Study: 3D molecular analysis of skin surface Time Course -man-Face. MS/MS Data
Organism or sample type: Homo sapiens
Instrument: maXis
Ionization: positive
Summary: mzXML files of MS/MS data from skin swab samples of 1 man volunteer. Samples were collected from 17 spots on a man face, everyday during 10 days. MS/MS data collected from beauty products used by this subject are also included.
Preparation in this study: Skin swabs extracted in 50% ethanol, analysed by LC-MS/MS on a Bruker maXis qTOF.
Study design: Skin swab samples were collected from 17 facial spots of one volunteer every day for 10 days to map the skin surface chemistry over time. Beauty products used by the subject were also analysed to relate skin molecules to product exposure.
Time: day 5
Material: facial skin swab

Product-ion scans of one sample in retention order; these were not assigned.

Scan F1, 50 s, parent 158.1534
[{96.0833, 0.11} {99.0895, 0.17} {102.0977, 0.09} {112.0738, 0.11} {118.0879, 0.16} {139.0821, 0.17} {139.1126, 0.13} {141.0560, 0.10} {141.1198, 0.14} {142.0909, 0.09} {142.1526, 0.16} {144.0501, 0.16} {156.0712, 0.12} {158.1564, 1.00}]

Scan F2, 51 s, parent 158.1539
[{91.0550, 0.33} {102.0856, 0.18} {107.8600, 0.12} {112.0759, 0.31} {115.0750, 0.12} {123.1214, 0.18} {139.0727, 0.11} {139.1102, 0.14} {140.0838, 0.14} {140.9496, 0.10} {141.0914, 0.33} {148.1759, 0.12} {156.0376, 0.13} {158.1530, 1.00}]

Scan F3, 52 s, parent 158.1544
[{95.0501, 0.25} {97.9721, 0.21} {102.0903, 0.40} {111.0856, 0.20} {112.0752, 0.48} {116.0699, 0.43} {116.1021, 0.19} {130.0649, 0.21} {137.9646, 0.27} {139.1095, 0.20} {141.1275, 0.22} {143.0699, 0.25} {156.0761, 0.24} {158.1533, 1.00}]

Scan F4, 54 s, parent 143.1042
[{100.0765, 0.70} {115.0664, 0.35} {116.1021, 1.00} {125.0568, 0.39} {127.0792, 0.74} {141.0914, 0.70}]

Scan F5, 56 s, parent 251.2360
[{122.0921, 0.25} {124.0195, 0.12} {126.1028, 0.41} {137.0847, 0.37} {140.0271, 0.21} {148.9910, 0.24} {159.0853, 0.44} {166.0815, 0.38} {214.9187, 0.41} {215.1814, 0.20} {249.0584, 0.31} {249.1382, 0.26} {251.2347, 1.00}]

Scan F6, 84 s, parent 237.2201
[{96.9907, 0.38} {105.0672, 0.35} {166.0842, 0.31} {177.0053, 0.28} {179.0661, 0.31} {187.1451, 0.32} {189.0395, 0.29} {196.9244, 0.35} {197.1731, 0.47} {207.0645, 0.35} {217.0600, 0.36} {219.0821, 0.28} {223.1128, 0.29} {237.2177, 1.00}]

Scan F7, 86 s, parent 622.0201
[{124.8789, 0.84} {229.0741, 0.77} {277.0963, 0.84} {288.9216, 0.75} {294.9337, 0.63} {318.8971, 0.79} {331.9510, 0.93} {341.0159, 0.57} {351.1831, 0.54} {362.4197, 0.79} {398.8115, 0.61} {472.9485, 0.57} {538.0174, 0.59} {539.9980, 1.00}]

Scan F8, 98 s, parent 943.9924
[{236.0394, 0.24} {338.9680, 0.20} {413.2726, 0.35} {469.1169, 0.24} {528.5859, 0.03} {585.2300, 0.18} {664.9144, 0.06} {672.2168, 0.15} {692.4137, 0.29} {729.8763, 0.08} {749.1383, 0.16} {909.8994, 0.13} {943.9913, 1.00}]

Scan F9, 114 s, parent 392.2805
[{120.0707, 0.33} {121.0301, 0.31} {124.9723, 0.39} {149.0231, 1.00} {150.0302, 0.31} {172.9535, 0.52} {211.0846, 0.42} {245.0338, 0.41} {265.2165, 0.41} {276.0535, 0.31} {277.1525, 0.32} {295.9392, 0.30} {326.9367, 0.47} {334.1628, 0.42}]

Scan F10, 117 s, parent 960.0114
[{401.0723, 0.49} {631.8693, 0.78} {633.1758, 0.65} {650.4955, 0.73} {714.7496, 0.61} {747.7828, 0.65} {772.7900, 0.37} {779.3714, 1.00} {780.8557, 0.47} {844.4339, 0.27} {845.7994, 0.67} {846.0888, 0.49} {906.8045, 0.75} {958.0008, 0.55}]

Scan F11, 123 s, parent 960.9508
[{303.2216, 0.65} {369.9873, 0.35} {517.1403, 0.58} {604.4420, 0.35} {672.9188, 0.34} {700.6235, 0.56} {713.9461, 0.40} {721.3893, 0.63} {766.2142, 0.29} {774.5778, 0.31} {798.5288, 0.58} {811.8854, 0.45} {869.7501, 0.44} {957.9807, 1.00}]

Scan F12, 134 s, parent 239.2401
[{95.0831, 0.38} {111.0835, 0.29} {121.0958, 0.40} {123.0816, 0.70} {135.1159, 0.39} {151.1513, 0.50} {171.0662, 0.39} {179.1086, 0.32} {193.0308, 0.31} {195.1297, 0.32} {205.1214, 0.44} {219.2057, 0.34} {221.9281, 0.36} {237.1169, 1.00}]

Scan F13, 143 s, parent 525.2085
[{129.0999, 0.22} {175.0567, 0.21} {235.0867, 0.29} {326.1496, 0.22} {402.1575, 0.20} {409.1631, 0.18} {423.2044, 0.22} {506.2146, 0.19} {513.7565, 0.20} {522.0588, 0.20} {522.2650, 0.19} {523.2053, 0.18} {523.2964, 0.18} {525.2108, 1.00}]

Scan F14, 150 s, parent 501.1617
[{136.0729, 0.22} {193.0861, 0.31} {235.0924, 0.25} {239.1501, 0.21} {244.9279, 0.25} {267.0347, 0.25} {271.0730, 0.23} {443.1812, 0.32} {444.4979, 0.34} {481.7143, 0.29} {487.1944, 0.25} {498.2122, 0.26} {499.4702, 0.30} {501.1567, 1.00}]

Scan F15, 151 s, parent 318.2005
[{97.1142, 0.45} {116.0678, 0.45} {118.0640, 0.48} {133.0967, 0.44} {156.0350, 0.47} {187.1015, 0.43} {205.1015, 0.44} {228.1801, 0.54} {268.0699, 0.56} {277.2121, 0.47} {298.1655, 0.46} {301.1284, 0.46} {316.2081, 0.62} {318.2007, 1.00}]

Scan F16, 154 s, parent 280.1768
[{101.0186, 0.54} {103.0511, 0.52} {120.0811, 0.99} {131.0633, 0.43} {132.1113, 0.56} {149.0287, 0.44} {150.0230, 0.43} {163.0231, 0.51} {166.0842, 0.62} {183.0294, 0.51} {195.0659, 1.00} {215.1815, 0.41} {239.2364, 0.55} {247.2446, 0.59}]

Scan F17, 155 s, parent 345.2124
[{137.1034, 0.32} {139.0426, 0.30} {147.0781, 0.29} {153.0479, 0.29} {154.0649, 0.54} {155.0720, 0.35} {156.0649, 0.33} {175.0565, 0.32} {185.0815, 1.00} {214.1153, 0.42} {214.1405, 0.33} {222.1714, 0.39} {246.1455, 0.36} {327.1984, 0.37}]

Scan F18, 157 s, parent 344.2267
[{107.0451, 0.41} {110.0226, 0.41} {122.0636, 0.43} {125.0792, 0.41} {130.1013, 0.43} {141.1001, 0.53} {187.1080, 0.45} {214.1152, 0.57} {223.0504, 0.46} {249.1479, 0.41} {283.1588, 0.41} {310.1678, 0.45} {327.2050, 1.00} {342.2113, 0.41}]

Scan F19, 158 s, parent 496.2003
[{124.9945, 0.33} {125.0597, 0.52} {141.0063, 0.33} {153.0512, 0.53} {185.0795, 1.00} {191.0753, 0.37} {227.0923, 0.59} {251.0962, 0.33} {281.1073, 0.53} {315.1725, 0.38} {347.1316, 0.65} {479.2364, 0.35} {486.7465, 0.35} {494.5054, 0.38}]

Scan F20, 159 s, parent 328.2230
[{167.0217, 0.43} {198.8309, 0.37} {199.1427, 0.48} {207.1302, 0.38} {211.1424, 0.38} {213.1617, 0.44} {221.0957, 0.37} {229.1535, 0.39} {241.0622, 0.38} {242.0861, 0.44} {273.0821, 0.39} {278.1706, 0.43} {294.1512, 0.39} {328.2243, 1.00}]

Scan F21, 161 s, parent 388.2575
[{121.0279, 0.36} {121.0980, 0.45} {135.1227, 0.38} {205.1215, 0.41} {213.1659, 0.41} {241.1890, 0.35} {247.1225, 0.37} {274.1126, 0.41} {343.1876, 0.43} {371.1136, 0.39} {371.2281, 1.00} {372.2141, 0.68} {373.6870, 0.44} {379.1819, 0.48}]

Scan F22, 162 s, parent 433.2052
[{133.0807, 0.19} {160.0609, 0.21} {244.1312, 0.19} {274.1917, 0.17} {284.1295, 0.19} {394.2970, 0.19} {396.8820, 0.17} {400.0722, 0.21} {406.1461, 0.17} {406.2143, 0.25} {408.1742, 0.21} {415.2493, 0.17} {427.8925, 0.17} {433.2048, 1.00}]

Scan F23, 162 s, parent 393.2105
[{111.1024, 0.23} {138.0863, 0.21} {149.0238, 0.34} {162.0766, 0.20} {223.1722, 0.19} {229.1553, 0.19} {245.1242, 0.22} {293.1725, 0.21} {358.2298, 0.19} {363.7090, 0.22} {378.1646, 0.20} {385.7208, 0.20} {386.1978, 0.20} {393.2075, 1.00}]

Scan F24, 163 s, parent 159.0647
[{97.0907, 0.29} {106.9874, 0.39} {119.0240, 0.25} {124.9878, 0.32} {134.9932, 0.37} {141.9604, 0.41} {143.0676, 0.31} {157.1059, 0.20} {159.0676, 1.00}]

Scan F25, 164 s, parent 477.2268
[{175.9424, 0.25} {211.0702, 0.24} {241.1395, 0.22} {275.1251, 0.22} {297.1011, 0.23} {336.2800, 0.28} {356.1158, 0.24} {374.6571, 0.23} {412.6860, 0.29} {432.0276, 0.29} {458.2740, 0.29} {472.2516, 0.27} {475.2580, 0.27} {477.2319, 1.00}]

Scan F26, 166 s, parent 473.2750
[{96.0170, 0.43} {213.0904, 0.40} {221.1342, 0.36} {233.1860, 0.36} {261.1547, 0.40} {297.1697, 0.40} {330.1583, 0.35} {397.0802, 0.46} {420.1549, 0.52} {442.2893, 0.39} {455.2506, 1.00} {459.2709, 0.36} {462.2920, 0.40} {469.7809, 0.44}]

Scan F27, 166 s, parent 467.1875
[{95.0599, 0.81} {122.0768, 0.85} {185.0355, 0.78} {215.1436, 0.73} {250.1888, 0.72} {283.1103, 0.69} {294.1889, 0.78} {299.0873, 0.69} {308.1768, 0.85} {351.1083, 0.84} {367.1865, 1.00} {372.1458, 0.78} {411.7243, 0.66} {447.7222, 0.64}]

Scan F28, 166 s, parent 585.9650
[{173.0373, 0.71} {203.0090, 0.61} {251.0773, 0.63} {362.0635, 0.58} {382.2264, 0.63} {425.7174, 0.72} {463.2553, 0.61} {514.2612, 0.62} {542.5229, 0.76} {550.9648, 0.57} {580.6772, 0.78} {583.2047, 0.80} {583.3488, 0.61} {585.9736, 1.00}]

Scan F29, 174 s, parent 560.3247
[{120.0795, 0.20} {142.8677, 0.22} {144.0716, 0.26} {188.0692, 0.21} {307.1505, 0.22} {320.1279, 0.24} {394.2812, 0.24} {395.1155, 0.20} {411.2157, 0.20} {501.6834, 0.23} {543.3058, 1.00} {545.2801, 0.21} {557.7925, 0.30} {560.3179, 0.59}]

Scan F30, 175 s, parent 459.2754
[{197.0945, 0.32} {225.1475, 0.27} {230.1534, 0.30} {238.2919, 0.29} {241.0691, 1.00} {265.1060, 0.28} {265.1677, 0.33} {280.0789, 0.26} {283.1718, 0.34} {299.1971, 0.27} {374.9341, 0.32} {404.4307, 0.43} {431.7128, 0.29} {438.2588, 0.27}]

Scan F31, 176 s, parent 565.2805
[{129.1064, 0.08} {321.1289, 0.08} {352.1802, 0.08} {392.1377, 0.09} {393.2183, 0.08} {467.9788, 0.08} {492.2678, 0.08} {517.4971, 0.08} {550.9313, 0.08} {561.0479, 0.08} {561.7991, 0.08} {563.0364, 0.09} {563.1393, 0.10} {565.2811, 1.00}]

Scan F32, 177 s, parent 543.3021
[{140.0815, 0.35} {213.1264, 0.31} {305.1726, 0.30} {343.1053, 0.30} {405.2523, 0.31} {455.2454, 0.42} {485.7988, 0.37} {495.8609, 0.33} {499.2662, 0.38} {528.9019, 0.32} {535.2741, 0.34} {540.4299, 0.37} {541.1954, 0.36} {543.2964, 1.00}]

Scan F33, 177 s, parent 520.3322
[{133.0922, 0.33} {137.0662, 0.34} {262.1593, 0.32} {301.2219, 0.45} {399.8217, 0.32} {404.2273, 0.33} {481.2490, 0.33} {496.7521, 0.31} {501.7809, 0.39} {503.2994, 1.00} {504.3027, 0.61} {516.7513, 0.31} {518.5543, 0.35} {520.3270, 0.53}]

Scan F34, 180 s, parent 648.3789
[{228.1410, 0.38} {255.1242, 0.39} {307.1853, 0.38} {314.1450, 0.39} {321.1150, 0.46} {450.0962, 0.43} {471.2572, 0.40} {555.9841, 0.49} {591.6074, 0.45} {603.5222, 0.52} {631.3540, 0.41} {645.6260, 0.42} {646.8301, 0.50} {648.3783, 1.00}]

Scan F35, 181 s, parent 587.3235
[{137.0638, 0.53} {150.9483, 0.52} {155.0704, 0.57} {157.1384, 0.58} {164.0870, 0.51} {177.1128, 1.00} {300.7210, 0.70} {349.1593, 0.65} {349.2200, 0.55} {387.0939, 0.49} {435.2770, 0.60} {457.5031, 0.70} {581.9747, 0.83} {584.3009, 0.64}]

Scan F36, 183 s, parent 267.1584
[{125.0546, 0.13} {125.1281, 0.12} {132.0586, 0.12} {152.0555, 0.10} {167.0397, 0.14} {186.9898, 0.13} {207.1302, 0.12} {209.1178, 0.14} {224.1246, 0.10} {244.8438, 0.12} {249.1141, 0.20} {259.2444, 0.11} {265.1436, 0.20} {267.1558, 1.00}]

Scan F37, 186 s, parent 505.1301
[{211.1685, 0.41} {272.1063, 0.30} {285.1262, 0.43} {335.6635, 0.26} {388.1952, 0.30} {434.9118, 0.28} {460.5136, 0.30} {480.1214, 0.28} {491.8977, 0.36} {498.7901, 0.41} {499.2703, 0.28} {503.0634, 0.34} {503.2182, 0.27} {505.1335, 1.00}]

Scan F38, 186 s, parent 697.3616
[{108.0110, 0.15} {256.1231, 0.15} {315.1655, 0.16} {393.1834, 0.15} {592.3146, 0.15} {610.9822, 0.14} {633.1004, 0.15} {635.3008, 0.19} {641.7835, 0.18} {646.3648, 0.16} {666.9534, 0.18} {693.8862, 0.15} {694.8984, 0.24} {697.3647, 1.00}]

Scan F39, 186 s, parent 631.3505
[{143.0486, 0.19} {221.1390, 0.22} {259.1292, 0.19} {296.1277, 0.20} {307.1575, 0.19} {391.7206, 0.20} {570.7940, 0.22} {577.5182, 0.26} {586.2704, 0.20} {587.4710, 0.22} {628.3270, 0.19} {628.7162, 0.26} {628.9108, 0.20} {631.3568, 1.00}]

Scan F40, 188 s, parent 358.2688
[{138.1003, 0.26} {160.0407, 0.25} {171.1859, 0.23} {199.1822, 0.52} {211.0903, 0.26} {223.0799, 0.22} {227.1290, 0.33} {227.1743, 1.00} {228.1813, 0.33} {230.1143, 0.27} {292.1951, 0.22} {305.1667, 0.25} {312.0741, 0.22} {351.2014, 0.26}]

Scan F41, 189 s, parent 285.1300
[{95.0870, 0.10} {113.0683, 0.10} {126.1095, 0.10} {167.0705, 0.08} {212.1094, 0.08} {214.1549, 0.09} {222.1563, 0.08} {224.1155, 0.08} {237.2179, 0.08} {238.2245, 0.10} {243.1617, 0.11} {247.1599, 0.08} {269.1266, 0.10} {285.1327, 1.00}]

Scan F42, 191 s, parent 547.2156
[{86.9097, 0.26} {228.9050, 0.25} {279.1172, 0.36} {285.0168, 0.26} {302.1616, 0.25} {314.1659, 0.26} {418.2758, 0.26} {445.2698, 0.26} {469.5172, 0.30} {479.2401, 0.28} {489.3076, 0.36} {519.5094, 0.34} {542.5269, 0.32} {547.2127, 1.00}]

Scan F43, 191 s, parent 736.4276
[{88.8839, 0.22} {113.0196, 0.18} {323.1508, 0.18} {474.8453, 0.21} {607.1992, 0.20} {627.6927, 0.18} {659.1166, 0.21} {668.6137, 0.19} {687.5612, 0.24} {718.3819, 0.25} {719.3860, 0.55} {728.7089, 0.20} {733.3313, 0.38} {736.4303, 1.00}]

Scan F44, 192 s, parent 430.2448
[{99.0439, 0.18} {130.0604, 0.16} {151.0339, 0.18} {216.1372, 0.17} {227.0991, 0.22} {241.0685, 0.26} {269.1333, 0.17} {310.1890, 0.16} {314.1979, 0.16} {319.1671, 0.21} {322.7255, 0.21} {402.2247, 0.17} {427.7278, 0.18} {430.2446, 1.00}]

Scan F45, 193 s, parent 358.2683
[{133.0888, 0.36} {168.9902, 0.34} {177.0530, 0.33} {199.1801, 1.00} {200.1849, 0.33} {223.0682, 0.33} {227.1764, 0.66} {234.0835, 0.38} {241.0684, 0.53} {250.1504, 0.37} {255.1558, 0.32} {285.1564, 0.34} {286.1205, 0.36} {323.1155, 0.33}]

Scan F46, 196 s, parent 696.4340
[{265.0869, 0.32} {344.1174, 0.31} {351.1792, 0.34} {437.2643, 0.29} {452.7097, 0.29} {605.1763, 0.30} {614.9686, 0.38} {633.0253, 0.29} {664.0936, 0.36} {679.4221, 0.32} {680.3940, 0.32} {693.9438, 0.29} {694.6571, 0.41} {696.4434, 1.00}]

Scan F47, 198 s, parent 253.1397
[{92.0950, 0.18} {107.0843, 0.16} {121.1068, 0.14} {149.1375, 0.18} {166.0715, 0.16} {171.1419, 0.18} {185.0762, 0.15} {215.1496, 0.18} {217.9789, 0.18} {250.1512, 0.14} {251.1302, 0.17} {251.1564, 0.26} {251.2069, 0.15} {253.1431, 1.00}]

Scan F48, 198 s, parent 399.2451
[{169.0808, 0.21} {234.1324, 0.20} {241.0715, 0.35} {241.1345, 0.29} {243.1210, 0.26} {285.1625, 0.35} {313.1690, 0.23} {378.0901, 0.22} {382.2114, 0.59} {383.2274, 0.30} {393.2123, 1.00} {396.8942, 0.20} {397.2172, 0.24} {399.2423, 0.24}]

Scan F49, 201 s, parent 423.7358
[{230.1123, 0.63} {241.0931, 0.39} {241.1395, 0.78} {250.1635, 0.39} {252.1313, 0.67} {274.1377, 0.39} {296.1541, 0.42} {316.1944, 0.43} {327.2066, 0.43} {404.2318, 0.41} {404.7366, 0.63} {415.2266, 1.00} {415.7224, 0.93} {421.9232, 0.48}]

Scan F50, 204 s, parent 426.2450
[{120.0833, 0.53} {133.0877, 1.00} {197.1116, 0.53} {254.1392, 0.51} {276.1496, 0.54} {285.1518, 0.63} {309.9615, 0.55} {349.1905, 0.62} {408.9911, 0.68} {411.8458, 0.52} {415.7242, 0.48} {417.2393, 0.61} {423.2573, 0.50} {424.2135, 0.49}]

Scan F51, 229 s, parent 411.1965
[{147.0443, 0.89} {172.0752, 0.81} {181.0771, 0.81} {185.9815, 0.84} {202.1280, 0.84} {202.1733, 0.90} {253.1409, 1.00} {267.1225, 0.81} {297.1800, 0.89} {319.1920, 0.87} {346.1732, 0.95} {385.1464, 0.82} {408.2465, 0.79} {411.1984, 0.98}]

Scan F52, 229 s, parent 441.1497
[{94.9589, 0.63} {120.0816, 0.59} {122.0679, 0.67} {123.0749, 0.57} {188.1374, 0.52} {286.1842, 0.58} {337.2149, 0.59} {339.1217, 0.63} {405.7049, 0.55} {409.7397, 0.57} {425.2082, 0.64} {438.2112, 0.56} {438.8469, 0.61} {439.2640, 1.00}]

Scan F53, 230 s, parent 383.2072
[{86.1101, 0.31} {96.9926, 0.31} {123.0440, 0.42} {198.9825, 0.34} {211.1395, 0.36} {226.0954, 0.38} {251.1309, 0.31} {276.1263, 0.29} {291.1584, 0.32} {296.1995, 0.28} {334.2064, 0.41} {346.2249, 0.31} {381.1976, 0.60} {381.2217, 1.00}]

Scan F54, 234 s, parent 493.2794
[{131.0472, 0.35} {165.0929, 0.46} {207.1329, 0.36} {240.2222, 0.37} {248.1371, 0.33} {265.0348, 0.36} {267.1451, 0.35} {303.0793, 0.37} {324.1498, 0.35} {335.2439, 0.38} {433.1864, 0.34} {490.2605, 0.39} {491.2691, 0.59} {493.2724, 1.00}]

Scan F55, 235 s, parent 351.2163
[{117.0670, 0.16} {142.0765, 0.16} {161.0267, 0.23} {171.1078, 0.18} {216.9187, 0.19} {217.0774, 0.16} {225.1178, 0.18} {237.1221, 0.18} {254.9584, 0.19} {268.1741, 0.20} {317.2107, 0.20} {340.1486, 0.24} {349.1908, 0.58} {351.2125, 1.00}]

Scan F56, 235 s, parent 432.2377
[{138.0301, 0.18} {149.1003, 0.24} {155.1140, 0.21} {232.1749, 0.21} {240.9107, 0.25} {258.0504, 0.23} {260.1263, 0.25} {271.1974, 0.19} {293.2176, 0.51} {294.1272, 0.20} {386.2484, 0.22} {395.8871, 0.27} {430.2050, 0.21} {432.2373, 1.00}]

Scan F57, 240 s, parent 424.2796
[{135.0765, 0.48} {137.1012, 0.60} {155.1117, 0.59} {167.0707, 0.50} {171.0612, 0.51} {232.1327, 0.51} {237.0282, 0.52} {248.2848, 0.61} {268.1516, 0.55} {276.8015, 0.59} {315.1868, 0.58} {335.1242, 0.49} {391.2797, 0.56} {424.2816, 1.00}]

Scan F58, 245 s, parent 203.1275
[{97.9929, 0.37} {111.0772, 0.26} {139.0750, 0.51} {142.9771, 0.39} {143.9975, 0.30} {157.1220, 0.55} {183.1102, 0.32} {185.0923, 0.27} {185.1172, 0.89} {187.0879, 0.33} {187.1341, 0.33} {193.0723, 0.35} {201.0719, 0.85} {203.1245, 1.00}]

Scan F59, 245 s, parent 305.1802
[{137.0545, 0.45} {139.0727, 0.43} {143.1081, 0.37} {147.0394, 0.40} {157.1059, 0.39} {198.0683, 0.38} {232.1204, 0.43} {242.0614, 0.33} {245.1522, 1.00} {249.1887, 0.38} {264.0735, 0.39} {285.1919, 0.46} {287.0772, 0.43} {303.1210, 0.36}]

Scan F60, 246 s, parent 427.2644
[{147.0032, 0.45} {147.0394, 0.42} {209.1171, 0.41} {218.1286, 0.44} {244.0938, 0.42} {276.2156, 0.42} {277.0929, 0.47} {282.0279, 0.40} {283.0449, 0.46} {291.2061, 0.55} {391.2519, 0.41} {425.2030, 1.00} {425.2486, 0.45} {425.2975, 0.77}]

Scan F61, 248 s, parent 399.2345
[{123.0463, 0.30} {173.0844, 0.27} {193.1249, 0.27} {222.8720, 0.24} {263.1397, 0.23} {359.1684, 0.28} {367.2552, 0.23} {382.2693, 0.24} {383.2310, 0.22} {391.2166, 0.26} {397.1896, 0.24} {397.2243, 0.23} {397.2984, 0.26} {399.2389, 1.00}]

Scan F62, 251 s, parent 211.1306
[{121.1043, 0.35} {125.9865, 0.24} {143.9997, 0.31} {145.0189, 0.43} {151.0091, 0.33} {155.0047, 0.39} {156.0746, 0.32} {158.9922, 0.37} {165.0851, 0.24} {186.9841, 0.24} {190.0446, 0.34} {196.1567, 0.25} {204.7791, 0.43} {211.1338, 1.00}]

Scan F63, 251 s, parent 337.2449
[{77.9202, 0.64} {129.0701, 0.45} {212.0511, 0.46} {212.2019, 0.55} {223.2342, 0.52} {243.0528, 0.51} {293.1822, 1.00} {295.1005, 0.66} {295.1894, 0.63} {307.1185, 0.48} {311.1883, 0.63} {319.1523, 0.44} {335.1452, 0.40} {335.2021, 0.52}]

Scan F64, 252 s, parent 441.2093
[{203.0513, 0.16} {227.0839, 0.14} {233.0794, 0.15} {257.1175, 0.14} {267.1222, 0.16} {275.0654, 0.14} {280.1023, 0.13} {319.3090, 0.13} {329.1064, 0.15} {412.8756, 0.12} {439.2332, 0.14} {439.2467, 0.17} {439.2605, 0.23} {441.2099, 1.00}]

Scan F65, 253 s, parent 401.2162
[{105.0753, 0.22} {149.0567, 0.21} {175.0407, 0.27} {227.1261, 0.19} {228.1411, 0.19} {256.1327, 0.19} {277.0896, 0.21} {279.0843, 0.27} {337.1895, 0.19} {367.2399, 0.19} {383.1648, 0.29} {383.1971, 0.22} {399.1958, 0.21} {401.2114, 1.00}]

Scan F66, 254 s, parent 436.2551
[{149.0640, 0.68} {158.0854, 0.64} {185.0166, 0.72} {227.1239, 0.64} {231.1163, 0.77} {235.1016, 0.72} {245.1357, 0.97} {251.1026, 0.69} {327.3112, 0.91} {362.1393, 0.74} {383.2097, 0.91} {401.2153, 1.00} {433.2333, 0.74} {434.7250, 0.89}]

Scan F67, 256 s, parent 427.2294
[{122.1052, 0.12} {156.9486, 0.10} {181.1170, 0.12} {191.2319, 0.11} {267.1190, 0.09} {287.1410, 0.10} {306.1115, 0.10} {335.2366, 0.10} {377.2654, 0.21} {393.2815, 0.10} {411.2354, 0.10} {424.1660, 0.11} {425.2488, 0.14} {427.2291, 1.00}]

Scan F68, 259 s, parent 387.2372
[{107.0903, 0.42} {133.0966, 0.34} {153.0954, 0.33} {171.1025, 0.32} {174.0229, 0.44} {196.1039, 0.36} {233.1189, 0.40} {247.2099, 0.35} {257.0984, 0.36} {287.0736, 0.36} {343.1614, 0.35} {351.2252, 0.42} {385.2547, 0.35} {387.2382, 1.00}]

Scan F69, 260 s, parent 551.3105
[{121.0992, 0.42} {135.0810, 0.37} {281.1826, 0.47} {307.1641, 0.47} {311.0833, 0.37} {349.2867, 0.35} {427.8962, 0.35} {446.2616, 0.34} {495.3772, 0.39} {500.7917, 0.40} {548.5703, 0.35} {549.2618, 0.55} {549.2990, 0.43} {551.3182, 1.00}]

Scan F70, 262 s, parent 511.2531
[{119.0957, 0.49} {143.1080, 0.33} {145.1054, 0.50} {205.1185, 0.38} {225.1119, 0.59} {265.1095, 0.42} {331.2186, 0.45} {375.2544, 0.34} {398.7873, 0.34} {406.2703, 0.37} {429.5037, 0.49} {508.7335, 0.38} {509.2317, 0.33} {511.2496, 1.00}]

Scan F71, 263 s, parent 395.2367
[{139.0491, 0.57} {147.0491, 0.52} {183.1020, 0.61} {238.0678, 0.56} {245.1209, 1.00} {267.1939, 0.56} {283.1418, 0.48} {285.1682, 0.45} {297.0735, 0.51} {336.1885, 0.43} {341.2507, 0.52} {351.1816, 0.51} {377.2463, 0.46} {395.2404, 0.94}]

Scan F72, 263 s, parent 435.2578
[{155.1065, 0.63} {190.1546, 0.66} {236.1340, 0.60} {239.0854, 0.91} {247.1599, 0.68} {285.1716, 0.69} {289.1885, 0.69} {295.2137, 0.62} {309.1942, 0.62} {339.1766, 0.74} {406.2180, 0.78} {432.1929, 0.57} {433.1936, 0.66} {433.2479, 1.00}]

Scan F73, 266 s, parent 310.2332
[{95.0986, 0.27} {135.0763, 0.27} {165.0929, 0.31} {176.0584, 0.23} {183.0804, 0.40} {189.1240, 0.21} {195.1073, 0.30} {209.1515, 0.32} {245.1520, 0.31} {251.2001, 0.27} {268.0762, 0.22} {308.1870, 0.22} {308.2324, 0.22} {310.2287, 1.00}]

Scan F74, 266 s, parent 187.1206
[{128.9686, 0.44} {129.9877, 0.36} {141.0938, 0.43} {145.1078, 0.35} {148.9838, 0.40} {149.1442, 0.27} {167.0809, 0.36} {185.0436, 0.36} {187.1201, 1.00}]

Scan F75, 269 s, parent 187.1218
[{95.0870, 0.45} {101.9991, 0.15} {108.1082, 0.41} {110.9682, 0.35} {128.0819, 0.34} {141.0914, 0.68} {145.0167, 0.32} {147.9265, 0.21} {149.0518, 0.27} {152.9477, 0.36} {163.1247, 0.44} {185.0733, 0.34} {185.1221, 0.32} {187.1192, 1.00}]

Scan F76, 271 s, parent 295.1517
[{139.0023, 0.31} {155.0397, 0.28} {167.0346, 0.33} {223.1335, 0.30} {238.1847, 0.28} {239.1231, 0.29} {244.1716, 0.37} {247.1507, 0.32} {255.2256, 0.32} {257.1370, 0.37} {276.2189, 0.30} {277.1393, 0.33} {281.8441, 0.30} {295.1512, 1.00}]

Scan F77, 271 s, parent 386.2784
[{95.0831, 0.47} {134.0813, 0.36} {136.0915, 0.38} {158.9323, 0.37} {175.0064, 0.36} {180.0501, 0.39} {182.0935, 0.79} {189.0257, 0.41} {227.7414, 0.61} {334.2174, 0.39} {367.2055, 0.38} {369.2404, 0.37} {383.2036, 0.81} {386.2756, 1.00}]

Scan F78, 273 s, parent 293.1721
[{107.0491, 0.36} {121.0650, 0.37} {123.0417, 0.77} {124.0439, 0.44} {163.0788, 0.44} {177.0871, 0.40} {183.1100, 0.38} {187.1067, 0.37} {210.1226, 0.48} {233.0672, 0.39} {235.1282, 0.56} {251.1153, 0.38} {291.1564, 0.53} {293.1725, 1.00}]

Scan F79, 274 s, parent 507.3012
[{127.0746, 0.43} {133.0851, 0.47} {227.1289, 0.38} {283.1551, 0.37} {322.2069, 0.39} {369.2560, 0.44} {374.0444, 0.48} {387.1758, 0.45} {404.1306, 0.42} {441.2347, 0.48} {499.0028, 0.68} {505.3246, 1.00} {505.7656, 0.42} {507.2952, 0.49}]

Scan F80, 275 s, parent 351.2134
[{225.0312, 0.11} {225.1536, 0.12} {237.1168, 0.12} {247.0849, 0.12} {272.2013, 0.12} {293.1144, 0.15} {294.1750, 0.13} {305.1583, 0.12} {315.2041, 0.14} {331.1895, 0.11} {349.1933, 0.12} {349.2016, 0.14} {349.3575, 0.16} {351.2156, 1.00}]

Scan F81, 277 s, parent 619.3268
[{161.0571, 0.29} {175.1434, 0.32} {176.0929, 0.40} {177.1192, 0.29} {203.0544, 0.31} {234.1170, 0.33} {270.1662, 0.30} {304.9847, 0.29} {365.1071, 0.29} {519.1654, 0.37} {572.3023, 0.35} {582.4456, 0.33} {617.3703, 0.33} {619.3331, 1.00}]

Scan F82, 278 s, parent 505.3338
[{125.0836, 0.13} {195.1188, 0.12} {205.0817, 0.15} {265.1519, 0.17} {279.1609, 0.15} {283.0618, 0.15} {320.1850, 0.12} {368.2286, 0.13} {447.2635, 0.14} {475.2583, 0.13} {495.7900, 0.14} {503.2452, 0.13} {503.2833, 0.18} {505.3339, 1.00}]

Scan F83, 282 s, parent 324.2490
[{133.0992, 0.11} {143.0844, 0.09} {176.9869, 0.09} {178.0556, 0.10} {179.1488, 0.09} {189.1326, 0.10} {216.9869, 0.10} {249.1732, 0.10} {281.1599, 0.08} {291.1996, 0.08} {305.1693, 0.10} {306.8962, 0.08} {322.2077, 0.13} {324.2524, 1.00}]

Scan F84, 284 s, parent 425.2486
[{105.0101, 0.34} {225.1867, 0.49} {243.1030, 0.50} {307.1715, 0.53} {309.2085, 0.39} {326.8793, 0.40} {356.9578, 0.38} {363.8419, 0.35} {381.0523, 0.38} {382.2343, 0.34} {384.0809, 0.48} {423.2119, 0.65} {423.2438, 0.49} {425.2495, 1.00}]

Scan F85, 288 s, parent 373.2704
[{97.9515, 0.50} {117.0756, 0.41} {130.0484, 0.69} {147.0829, 0.39} {148.0790, 0.43} {171.1053, 0.48} {178.0527, 0.50} {181.0878, 0.46} {207.1760, 0.45} {321.6537, 0.42} {326.2245, 0.40} {336.2580, 0.42} {356.2548, 0.69} {371.2384, 1.00}]

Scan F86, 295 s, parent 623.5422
[{181.1147, 0.11} {202.1367, 0.11} {251.1311, 0.12} {262.1303, 0.14} {262.2180, 0.11} {263.2157, 0.11} {277.1726, 0.12} {278.1974, 0.11} {286.8718, 0.15} {308.2399, 0.12} {323.2673, 1.00} {324.2687, 0.19} {485.1411, 0.11} {621.3633, 0.11}]

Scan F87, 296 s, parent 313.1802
[{121.0850, 0.12} {137.1292, 0.13} {141.0254, 0.13} {177.1617, 0.16} {189.1381, 0.15} {199.1344, 0.14} {239.0489, 0.12} {270.2580, 0.13} {280.2664, 0.21} {290.7379, 0.19} {297.2353, 0.15} {305.1449, 0.12} {311.2876, 0.16} {313.1821, 1.00}]

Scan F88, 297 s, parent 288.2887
[{119.0870, 0.10} {220.9301, 0.08} {225.0493, 0.08} {228.1742, 0.09} {236.2400, 0.10} {240.1115, 0.12} {248.0590, 0.11} {251.1941, 0.09} {268.2623, 0.10} {270.0746, 0.08} {272.2623, 0.08} {273.1917, 0.12} {286.2719, 0.08} {288.2900, 1.00}]

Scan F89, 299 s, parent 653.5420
[{281.7306, 0.06} {305.0578, 0.06} {316.1415, 0.06} {319.3700, 0.06} {338.2672, 1.00} {339.1586, 0.09} {339.2063, 0.06} {339.2691, 0.17} {340.2716, 0.07} {376.6516, 0.07} {430.9117, 0.06} {573.5601, 0.06} {607.1070, 0.05} {651.3833, 0.09}]

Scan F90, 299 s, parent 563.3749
[{104.0760, 0.10} {162.0792, 0.09} {173.0609, 0.11} {245.1430, 0.10} {250.1821, 0.10} {263.1624, 0.10} {280.2603, 0.15} {306.1642, 0.12} {338.2649, 0.20} {466.5556, 0.09} {510.0096, 0.11} {517.3803, 0.10} {545.3157, 0.14} {563.3768, 1.00}]

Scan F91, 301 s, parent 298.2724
[{123.1148, 0.37} {204.1507, 0.33} {239.2334, 0.41} {248.2377, 0.39} {250.2581, 0.50} {256.2251, 0.38} {257.2392, 0.35} {263.2367, 0.66} {273.0560, 0.34} {279.1941, 0.36} {279.2340, 0.65} {280.1660, 0.37} {280.2602, 1.00} {281.2798, 0.35}]
